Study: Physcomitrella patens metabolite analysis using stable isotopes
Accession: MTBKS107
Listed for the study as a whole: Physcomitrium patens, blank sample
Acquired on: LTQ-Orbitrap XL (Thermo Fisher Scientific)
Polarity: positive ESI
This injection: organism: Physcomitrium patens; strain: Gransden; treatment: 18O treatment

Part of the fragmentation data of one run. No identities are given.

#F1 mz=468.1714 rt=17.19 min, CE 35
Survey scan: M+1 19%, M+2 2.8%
moz <- c(220.095, 202.179, 450.159, 184.159)
y <- c(100, 8, 6, 3)

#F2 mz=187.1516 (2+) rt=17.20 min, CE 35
moz <- c(272.198, 273.200, 59.134, 58.157, 146.178, 216.331, 314.261, 286.177, 302.326, 316.215)
y <- c(100, 16, 15, 13, 4, 3, 3, 3, 2, 2)

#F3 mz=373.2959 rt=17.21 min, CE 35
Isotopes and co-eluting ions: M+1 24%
moz <- c(314.196, 286.305)
y <- c(100, 3)

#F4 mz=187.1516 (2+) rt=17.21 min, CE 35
moz <- c(272.199, 273.222, 59.164, 58.138, 146.078, 314.264, 216.249, 302.262)
y <- c(100, 17, 11, 11, 3, 3, 2, 2)

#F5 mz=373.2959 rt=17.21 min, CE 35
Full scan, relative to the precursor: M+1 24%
moz <- c(314.294, 315.268, 286.288)
y <- c(100, 32, 3)

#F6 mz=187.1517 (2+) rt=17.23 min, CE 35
moz <- c(272.182, 273.208, 146.174, 59.177, 58.151, 216.203, 314.247, 302.317)
y <- c(100, 19, 15, 13, 13, 4, 2, 2)

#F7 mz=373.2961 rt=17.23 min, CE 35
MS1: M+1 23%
moz <- c(314.247, 286.275)
y <- c(100, 4)

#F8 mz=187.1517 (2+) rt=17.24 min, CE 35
moz <- c(272.215, 273.170, 58.162, 59.226, 146.196, 302.189, 216.216, 314.229)
y <- c(100, 18, 14, 12, 10, 4, 3, 2)

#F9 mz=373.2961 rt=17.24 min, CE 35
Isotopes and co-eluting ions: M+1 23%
moz <- c(314.245, 315.208, 286.307)
y <- c(100, 24, 3)

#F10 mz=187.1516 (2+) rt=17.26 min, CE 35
moz <- c(272.230, 146.053, 273.224, 58.187, 59.161, 144.158, 216.192, 314.341, 302.225)
y <- c(100, 38, 19, 15, 11, 4, 2, 2, 2)

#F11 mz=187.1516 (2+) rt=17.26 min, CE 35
moz <- c(272.166, 146.092, 273.240, 58.145, 59.183, 302.266, 216.207, 144.165, 314.273)
y <- c(100, 29, 17, 13, 12, 3, 3, 3, 3)

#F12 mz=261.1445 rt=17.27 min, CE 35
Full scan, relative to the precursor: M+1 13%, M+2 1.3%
moz <- c(132.141, 244.207, 243.145, 198.077)
y <- c(100, 29, 7, 6)

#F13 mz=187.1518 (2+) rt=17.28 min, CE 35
moz <- c(272.156, 146.052, 273.216, 58.150, 59.121, 144.114, 216.216, 170.178, 286.256, 314.307, 302.135)
y <- c(100, 87, 18, 14, 13, 9, 4, 4, 3, 3, 3)

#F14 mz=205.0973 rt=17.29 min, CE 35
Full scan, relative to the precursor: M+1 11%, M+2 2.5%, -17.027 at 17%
moz <- c(188.149)
y <- c(100)

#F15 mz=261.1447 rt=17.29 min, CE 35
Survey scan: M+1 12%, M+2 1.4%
moz <- c(132.111, 244.142, 198.153, 243.135)
y <- c(100, 32, 6, 6)

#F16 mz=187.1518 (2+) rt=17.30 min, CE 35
moz <- c(272.200, 146.108, 273.216, 58.126, 59.164, 144.174, 286.255, 314.217, 302.379, 216.233, 170.095, 316.203)
y <- c(100, 74, 18, 15, 13, 8, 3, 3, 2, 2, 2, 2)

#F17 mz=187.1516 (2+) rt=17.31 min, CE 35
moz <- c(146.094, 272.203, 273.184, 144.272, 58.176, 59.170, 170.154, 216.165)
y <- c(100, 72, 13, 11, 11, 8, 4, 2)

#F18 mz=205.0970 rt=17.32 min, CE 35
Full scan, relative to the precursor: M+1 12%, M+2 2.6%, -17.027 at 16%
moz <- c(188.073)
y <- c(100)

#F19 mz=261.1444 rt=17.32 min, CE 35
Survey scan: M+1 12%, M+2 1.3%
moz <- c(132.125, 244.107, 243.126, 198.071)
y <- c(100, 32, 7, 5)

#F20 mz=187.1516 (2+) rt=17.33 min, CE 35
moz <- c(146.125, 272.180, 273.215, 59.167, 58.187, 144.102, 286.268, 314.274, 216.208, 170.128, 315.234, 302.275)
y <- c(100, 94, 15, 13, 13, 11, 4, 4, 4, 3, 2, 2)

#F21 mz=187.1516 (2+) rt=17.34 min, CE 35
moz <- c(146.135, 272.188, 273.240, 144.141, 59.206, 58.169, 216.217, 170.155, 286.187, 314.308)
y <- c(100, 58, 12, 11, 8, 8, 3, 3, 2, 2)

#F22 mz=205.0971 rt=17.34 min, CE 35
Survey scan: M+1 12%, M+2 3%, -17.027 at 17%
moz <- c(188.088)
y <- c(100)

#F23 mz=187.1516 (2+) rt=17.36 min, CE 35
moz <- c(146.043, 272.206, 273.152, 58.187, 59.177, 144.077, 286.259, 302.323, 170.032, 314.257, 216.189)
y <- c(100, 88, 15, 12, 11, 11, 4, 3, 3, 2, 2)

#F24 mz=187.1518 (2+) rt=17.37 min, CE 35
moz <- c(146.113, 272.206, 144.106, 273.173, 59.196, 58.201, 170.151, 286.208, 314.268, 216.267)
y <- c(100, 54, 11, 10, 8, 8, 3, 3, 3, 2)

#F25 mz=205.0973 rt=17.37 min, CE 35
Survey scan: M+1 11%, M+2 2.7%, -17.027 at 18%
moz <- c(188.060)
y <- c(100)

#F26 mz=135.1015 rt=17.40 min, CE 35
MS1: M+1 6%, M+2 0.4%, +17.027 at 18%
moz <- c(89.117, 117.114, 73.081)
y <- c(100, 59, 58)

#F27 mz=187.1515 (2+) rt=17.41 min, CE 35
moz <- c(272.175, 145.940, 273.224, 58.178, 59.176, 286.200, 314.281, 114.990, 216.170, 124.997, 97.050, 143.112, 302.211, 315.226)
y <- c(100, 16, 15, 14, 12, 8, 6, 5, 4, 4, 3, 3, 3, 2)

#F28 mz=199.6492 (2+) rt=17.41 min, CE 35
moz <- c(130.104, 210.167, 126.169, 240.190, 327.307, 157.987, 159.198, 269.061, 74.212, 131.086)
y <- c(100, 71, 15, 10, 9, 8, 8, 5, 4, 2)

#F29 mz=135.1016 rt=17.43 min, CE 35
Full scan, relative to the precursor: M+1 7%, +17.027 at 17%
moz <- c(89.105, 73.127, 117.188)
y <- c(100, 55, 54)

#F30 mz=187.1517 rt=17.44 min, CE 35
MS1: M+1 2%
moz <- c(145.939, 115.033, 142.875, 125.057, 97.079, 163.940, 169.162, 129.006, 136.005, 141.118)
y <- c(100, 30, 30, 26, 17, 10, 9, 6, 3, 2)
